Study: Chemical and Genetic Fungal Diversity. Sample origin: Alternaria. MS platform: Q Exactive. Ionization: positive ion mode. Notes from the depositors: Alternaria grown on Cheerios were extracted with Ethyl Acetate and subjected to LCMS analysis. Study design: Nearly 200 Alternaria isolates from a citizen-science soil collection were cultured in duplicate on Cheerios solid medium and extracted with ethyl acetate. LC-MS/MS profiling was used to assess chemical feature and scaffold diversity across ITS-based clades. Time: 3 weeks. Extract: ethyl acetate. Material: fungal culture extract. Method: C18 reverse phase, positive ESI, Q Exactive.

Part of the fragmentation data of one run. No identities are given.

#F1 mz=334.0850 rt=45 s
293.0588:100 288.0532:77 270.0426:75 311.0690:32 158.9740:11 294.0650:8 140.0709:7 252.0316:7 289.0555:6 334.0829:6 159.0918:5 105.9630:4 167.9632:4 271.0442:4 257.0816:4 249.0220:4 70.0654:4 176.9848:4 293.0093:3 149.9531:3 269.1164:3 170.0599:3 293.9941:3 226.0066:3 168.0653:3 121.1010:3 86.0962:3 93.0702:2

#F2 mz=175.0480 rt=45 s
156.0114:100 175.0483:66 157.0149:15 131.0417:10 148.0427:10 158.0069:7 86.0965:6 122.0363:6 100.0758:5 56.9651:5 125.0026:4 83.0856:4 55.0182:4 115.0390:4 130.0325:4 110.1047:4 97.9913:3 160.0520:3 147.0805:3 87.0441:3 130.0652:3 128.1070:3 111.0805:3 119.0856:3 97.0285:3 129.9960:3 69.0337:2 85.0285:2

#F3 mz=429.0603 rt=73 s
226.0386:100 208.0281:43 56.9651:22 244.0492:8 184.0281:8 252.0178:8 341.0808:7 227.0421:5 270.0284:4 190.0170:3 359.0899:3 178.0500:3 249.0543:3 299.0697:2 166.0175:2 110.0600:2 209.0331:2

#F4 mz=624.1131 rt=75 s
226.0386:100 208.0281:43 341.0806:36 359.0911:14 244.0494:8 56.9651:8 252.0178:7 299.0702:6 429.0600:5 385.0695:5 190.0165:4 270.0287:4 227.0418:4 343.0601:3 249.0547:3 317.0805:3 342.0839:3 184.0281:3

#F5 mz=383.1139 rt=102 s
301.0319:100 289.0320:87 319.0424:38 302.0344:27 303.0290:24 290.0345:20 259.0207:18 291.0286:16 151.0726:13 320.0449:11 337.0526:11 183.0992:9 247.0215:8 130.0652:8 190.0866:7 139.0731:7 321.0398:6 225.1094:3 317.0457:3 118.0652:3 180.0387:3 81.0699:3 339.0511:3 331.0417:3 165.0885:2 121.1012:2 349.0530:2 128.1074:2

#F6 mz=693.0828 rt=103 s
357.0379:100 359.0350:90 358.0407:19 360.0383:6 257.0902:2

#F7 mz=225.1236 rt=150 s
225.1251:100 125.0710:68 184.0968:55 135.0441:52 207.1147:39 179.1187:24 163.0729:16 133.0649:14 126.0550:11 101.0599:10 165.0905:10 161.1075:9 208.0606:9 161.0959:9 93.0699:8 139.0753:8 189.1026:8 95.0855:8 55.0546:7 99.0441:7 180.1015:7 119.0857:7 171.0806:7 121.0650:7 161.9697:6 189.0905:6 167.0701:6 123.0444:6

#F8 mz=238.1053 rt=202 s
193.0757:100 238.1046:36 192.0737:24 198.1124:18 191.0703:18 194.0784:11 219.0915:10 164.1069:4 193.0480:3

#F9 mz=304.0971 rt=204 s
258.0650:100 113.0597:48 261.0758:39 276.0754:25 229.0496:16 287.0551:15 240.0540:13 281.0808:13 151.0390:12 217.0858:9 243.0653:7 231.0653:7 259.0668:7 235.0602:6 219.0650:4 262.0791:4 191.0704:4 285.0749:4 95.0492:3 222.0428:3 233.0813:3 217.0509:3 263.0705:3 287.1642:2 215.0707:2 241.0516:2 174.0665:2

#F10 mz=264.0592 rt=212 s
219.0650:100 191.0701:36 220.0683:23 235.0601:11 245.0448:9 221.0443:8 192.0735:7 264.0585:4 203.0338:3 149.0596:3 217.0497:3 193.0495:2 236.0633:2 221.0702:2 246.0478:2 163.0753:2

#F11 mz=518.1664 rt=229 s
198.1126:100 285.0757:15 303.0504:13 199.1159:6 151.0727:6 153.0910:6 231.0652:5 257.0810:5 286.0794:4 181.0858:4 273.0758:3 142.0499:2 183.0991:2 139.0738:2

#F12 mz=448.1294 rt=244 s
392.0666:100 448.1243:49 336.0047:25 431.1251:15 393.0693:15 345.0167:11 336.0530:7 374.0561:6 180.1020:6 412.1389:6 350.0553:5 407.1265:5 430.1497:5 360.1456:5 257.0445:4 389.1187:4 243.0653:4 334.9954:4 278.9826:4 413.1120:4 270.0428:3 337.1212:3 288.0532:3 342.1341:3 293.9929:3 289.0714:3 337.0076:2 138.0936:2

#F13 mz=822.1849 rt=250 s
532.1085:100 273.0758:33 533.1110:24 550.1190:19 255.0652:16 607.0714:12 822.1863:10 514.0976:9 531.1138:8 353.0134:7 486.1035:5 786.1649:5 245.0808:4 551.1227:4 274.0793:4 608.0739:4 804.1752:3 227.0703:3 517.0473:3 504.1134:2 496.0866:2 515.1012:2

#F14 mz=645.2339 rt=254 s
392.0664:100 448.1289:99 336.0039:17 449.1319:13 393.0691:10 345.0163:6 374.0559:5 266.1753:4 350.0552:3 334.9953:2

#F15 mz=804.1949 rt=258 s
289.0706:100 319.0269:23 288.0628:15 321.0426:12 303.0317:11 290.0740:10 198.1126:6 287.0551:5 291.0321:3 320.0318:3 275.0351:3 271.0603:3 301.0165:2 424.1379:2

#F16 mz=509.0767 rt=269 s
509.0767:100 453.0139:68 347.9924:11 217.0495:9 454.0168:8 396.9977:8 233.0807:5 383.0092:5 452.0057:4 348.9998:4 330.9896:3 409.9957:3 491.1374:3 414.0026:3 331.9973:3 490.1495:3 465.1532:3 425.0204:3 406.1262:3 388.0236:2 473.1231:2 273.0743:2 411.0023:2 243.0652:2 257.0805:2 429.0134:2 272.0668:2 480.0375:2

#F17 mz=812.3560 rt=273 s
392.0765:100 556.1988:95 615.2480:75 448.1289:32 597.2380:31 391.0714:31 557.2029:25 616.2516:17 437.2155:16 393.0822:14 307.0139:12 416.1520:12 398.1411:9 539.1965:8 335.0090:8 147.1168:7 598.2431:7 449.1315:7 336.0038:6 342.0907:5 400.1335:5 374.0670:5 457.1918:5 572.2316:5 483.1723:5 363.0756:5 419.1778:4 360.0965:4

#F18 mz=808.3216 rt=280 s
611.2168:100 391.0710:49 414.1122:29 392.0726:27 121.1012:26 612.2197:21 307.0136:20 228.0596:16 471.1699:15 335.0085:13 230.0752:12 396.1005:10 274.0650:10 351.0750:9 448.1291:9 202.1352:7 363.0763:7 398.1411:7 368.1064:6 108.0934:6 370.1227:5 415.1160:5 432.0975:4 352.1137:4 409.0811:4 295.0132:3 372.1254:3 393.0760:3

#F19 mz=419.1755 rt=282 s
419.1743:100 363.1126:8 401.1934:7 377.0581:6 134.0984:5 362.1046:5 333.0691:4 135.1000:3 143.0836:3 378.0542:3 305.1690:2 144.0854:1 402.1954:1 58.0667:1 359.2191:1 364.0354:1 115.0884:1 324.1023:1 364.1155:1 239.1585:1 235.0601:1 383.1827:1 249.1824:1 220.1165:1 376.0606:1 123.0571:1 332.0710:1 334.0719:1

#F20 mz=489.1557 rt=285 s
392.0660:100 448.1286:77 336.0037:20 449.1316:12 393.0688:12 345.0163:10 374.0557:6 350.0554:4 334.9957:3 278.9822:3 391.0578:3 419.0897:2

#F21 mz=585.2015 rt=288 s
585.2029:100 388.0968:71 431.1388:64 356.0704:50 406.0944:40 448.0837:38 525.1088:31 463.1068:29 310.0648:17 376.0947:15 389.1015:12 413.1281:11 481.1180:11 432.1427:11 507.0972:11 288.0528:11 451.0343:10 270.0421:10 372.1252:9 328.0751:9 390.0631:9 387.1489:8 338.0596:7 346.0854:7 378.1004:7 212.0833:7 357.0740:7 464.1111:7

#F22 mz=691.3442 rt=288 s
357.1671:100 177.0522:16 203.1043:15 358.1704:10 445.0701:7 283.0599:3 570.1085:2 427.0589:2

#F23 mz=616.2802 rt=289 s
419.1757:100 420.1788:12 163.0727:7 207.0989:6 177.0883:6 599.1165:5 283.1514:3 362.1046:3 225.1096:3 392.0743:3 363.1127:3 378.0510:2 434.1139:2 283.0599:2 420.0977:2 574.2213:2 295.0578:2 195.0988:2

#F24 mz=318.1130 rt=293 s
272.0807:100 290.0911:28 295.0963:24 285.0394:17 254.0695:13 286.0430:8 278.0494:6 273.0844:6 277.0889:5 236.0586:4 72.0798:3 313.1072:3 161.0960:3 229.0740:3 275.0718:3 296.0994:2 134.0963:2 318.1139:2 211.0637:2 95.0479:2 145.1010:2 301.0873:2 179.1065:2

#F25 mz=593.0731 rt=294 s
289.0705:100 288.0630:41 305.0112:25 249.0215:11 273.0751:9 275.0363:9 575.0618:7 290.0739:7 307.0266:6 306.0178:6 319.0269:6 276.0426:6 287.0016:5 303.0318:5 317.0114:5 271.0602:5 243.0651:4 277.0147:4 272.0673:4 260.0471:3 529.0583:3 547.0692:3 217.0497:3 304.0353:2 503.0791:2 244.0720:2

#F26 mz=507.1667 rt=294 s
392.0663:100 448.1289:89 336.0036:17 449.1318:11 393.0686:10 345.0162:8 315.0317:6 333.0426:6 374.0564:4 391.0586:3 273.0752:3 350.0547:3 334.9957:3 489.1505:2 278.9832:2 97.0648:2 419.0886:2 316.0355:2

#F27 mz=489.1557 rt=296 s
392.0663:100 448.1289:80 336.0038:20 393.0690:13 449.1320:11 345.0165:9 374.0559:6 350.0556:4 334.9957:3 278.9824:3 391.0586:3 337.0069:2

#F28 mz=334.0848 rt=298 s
293.0582:100 288.0529:64 270.0424:62 334.0828:29 311.0688:22 294.0611:9 257.0808:9 158.9739:9 252.0307:7 293.9933:7 271.0452:5 289.0555:5 292.9896:4 176.9845:3 213.9797:3 312.0720:2

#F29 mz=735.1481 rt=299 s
270.0762:100 445.0699:94 259.0424:88 276.0688:84 271.0834:52 302.0481:49 427.0593:39 591.1160:38 231.0475:36 642.1058:21 446.0746:20 285.0218:19 624.0949:14 274.0534:14 596.1002:13 598.1161:11 448.1287:10 370.0378:10 392.0663:10 398.0865:10 428.0641:9 315.0310:9 323.0544:9 260.0458:8 320.0586:8 592.1188:8 326.0483:7 277.0718:7

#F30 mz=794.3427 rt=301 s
448.1290:100 392.0665:90 449.1320:16 336.0039:13 393.0693:11 345.0165:5 391.0701:4 374.0557:4 400.1331:3 597.2401:2

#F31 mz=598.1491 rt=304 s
505.1064:100 523.1170:85 506.1093:15 243.0652:13 524.1199:12 271.0600:7 477.1115:5 449.0435:3 563.1179:3 97.0648:2 425.0440:2 392.0696:2

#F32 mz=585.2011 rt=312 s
391.0710:100 307.0136:58 585.1964:45 335.0084:33 432.0976:20 298.1266:15 363.0760:14 392.0740:14 297.1232:13 568.1071:9 409.0816:8 308.0166:6 334.0741:4 362.0692:3 336.0112:3 433.1008:3 299.1318:3 446.1626:3 281.0468:3 381.0862:3 334.0367:3 388.0954:2 353.0909:2 525.0867:2 265.0030:2 556.1978:2

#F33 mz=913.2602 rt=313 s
448.1287:100 392.0663:94 716.1551:60 449.1320:17 336.0038:15 717.1569:14 393.0691:13 674.1442:12 447.1219:8 539.0772:7 345.0164:6 374.0560:4 521.0663:4 698.1437:3 537.0623:3 700.1599:3 446.1323:3 675.1479:2 390.0715:2 350.0551:2 419.1761:2 419.1261:2

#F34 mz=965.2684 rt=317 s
523.0924:100 565.1025:42 467.0296:22 768.1627:16 524.0953:15 724.1733:8 566.1055:7 438.0902:6 448.1288:5 392.0662:5 583.1130:4 682.1625:4 769.1670:4 468.0326:3 497.1127:2 527.0693:2

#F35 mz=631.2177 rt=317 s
434.1132:100 378.0505:73 392.0664:53 448.1288:49 435.1165:11 336.0040:11 345.0160:7 379.0536:6 449.1327:6 393.0688:5 433.1182:4 360.0403:4 596.0984:3 334.9963:3 374.0555:2 391.0661:2 614.1093:2 336.0411:2 294.0487:2

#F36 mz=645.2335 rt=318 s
448.1288:100 392.0663:96 336.0038:15 449.1319:13 393.0690:9 345.0166:6 374.0557:4 350.0556:3 334.9962:2

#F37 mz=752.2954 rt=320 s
555.1908:100 556.1939:21 392.0663:19 448.1289:18 554.1837:18 526.1893:4 336.0038:3 449.1323:3 540.1682:3 393.0689:2

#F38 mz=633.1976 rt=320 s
633.1990:100 436.0927:42 448.1289:22 392.0645:21 435.1167:17 418.0835:13 449.1318:11 296.0467:10 379.0533:10 378.0503:10 393.0687:10 297.0543:8 434.1167:7 437.0961:6 494.1598:6 336.0040:5 373.0568:5 390.0896:4 342.0519:4 413.0526:4 243.1354:4 445.0422:4 450.1352:3 419.0905:3 401.0518:3 370.1179:3 392.1053:3 380.0565:3

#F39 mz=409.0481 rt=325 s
368.0213:100 345.0054:98 363.0161:77 409.0481:17 369.0240:14 346.0083:11 326.9931:9 364.0190:9 358.9848:7 386.0322:5 333.0052:3 363.2167:2

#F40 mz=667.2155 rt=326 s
448.1289:100 392.0664:85 163.0240:15 449.1320:14 667.2158:13 336.0037:11 393.0691:9 345.0164:4 374.0559:3 470.1109:2

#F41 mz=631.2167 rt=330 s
434.1133:100 378.0506:81 392.0665:57 448.1290:53 469.1393:15 435.1160:13 336.0043:12 177.0884:9 207.0989:9 345.0167:8 449.1323:8 470.1425:8 487.1501:8 379.0532:7 613.0864:7 393.0690:7 340.0813:6 120.0808:6 596.1013:5 488.1530:5 614.1080:5 283.1513:5 208.1025:5 360.0396:5 350.0613:4 284.1537:4 292.9382:3 334.9967:3

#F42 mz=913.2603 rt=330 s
448.1288:100 392.0663:91 716.1553:52 449.1320:18 336.0038:14 393.0692:13 717.1581:12 674.1445:11 447.1219:6 539.0778:6 345.0166:5 374.0565:4 521.0663:4 698.1429:3 523.0924:3 537.0620:3 419.1761:2 675.1467:2 715.3377:2 350.0557:2 700.1605:2

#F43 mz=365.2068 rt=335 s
198.1125:100 325.1409:58 168.1019:21 199.1160:7 153.0910:5 181.0859:3

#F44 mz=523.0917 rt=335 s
523.0927:100 467.0297:55 362.0082:13 505.1065:7 411.0143:7 468.0326:7 466.0218:5 345.0049:4 363.0144:4 346.0128:4 428.0188:3 397.0251:3 424.0109:3 439.0343:2 402.0394:2 425.0176:2 494.0519:1 452.0438:1 443.0300:1 438.0251:1 328.0024:1

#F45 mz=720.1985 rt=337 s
523.0925:100 467.0296:38 524.0954:17 392.0662:9 448.1290:7 468.0326:5 362.0081:4 466.0222:4 411.0136:3

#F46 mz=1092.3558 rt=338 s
448.1284:100 392.0659:92 336.0036:16 449.1315:12 393.0688:9 345.0161:7 374.0555:5 350.0553:3 334.9955:2 278.9821:2

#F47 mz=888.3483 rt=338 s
448.1287:100 392.0663:88 449.1318:15 336.0038:12 393.0690:10 345.0163:5 527.1235:4 374.0558:4 456.1100:3 423.2166:3 350.0554:2

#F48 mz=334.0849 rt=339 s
293.0581:100 270.0423:61 288.0529:60 334.0840:38 311.0688:20 293.9931:12 294.0610:9 158.9739:8 292.9866:7 252.0308:6 289.0551:5 271.0451:4 257.0809:4 213.9798:4 265.9987:4 176.9845:4 231.9904:3

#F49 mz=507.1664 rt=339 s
392.0664:100 448.1290:91 336.0039:19 449.1325:12 393.0690:9 345.0167:7 374.0563:4 173.1174:4 139.1120:4 211.1325:4 198.1128:4 217.1329:4 350.0557:3 465.2114:3 301.0962:3 334.9951:3 218.1375:3 300.0920:2 311.1383:2 95.0855:2 278.9828:2

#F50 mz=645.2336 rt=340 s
448.1288:100 392.0662:85 336.0036:13 449.1318:12 393.0690:9 345.0162:5 374.0559:4 350.0548:2

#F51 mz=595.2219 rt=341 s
595.2226:100 391.0710:69 307.0136:54 335.0085:32 392.0769:16 273.0757:13 363.0758:13 432.0976:11 191.0704:8 398.1198:6 409.0817:6 261.0760:5 147.1167:4 566.2202:4 362.0685:4 308.0164:4 334.0743:4 243.0652:4 455.1752:3 288.0532:3 364.0834:3 369.1136:3 372.1251:3 381.0852:2 359.1191:2 334.0355:2 270.0418:2 187.1480:2
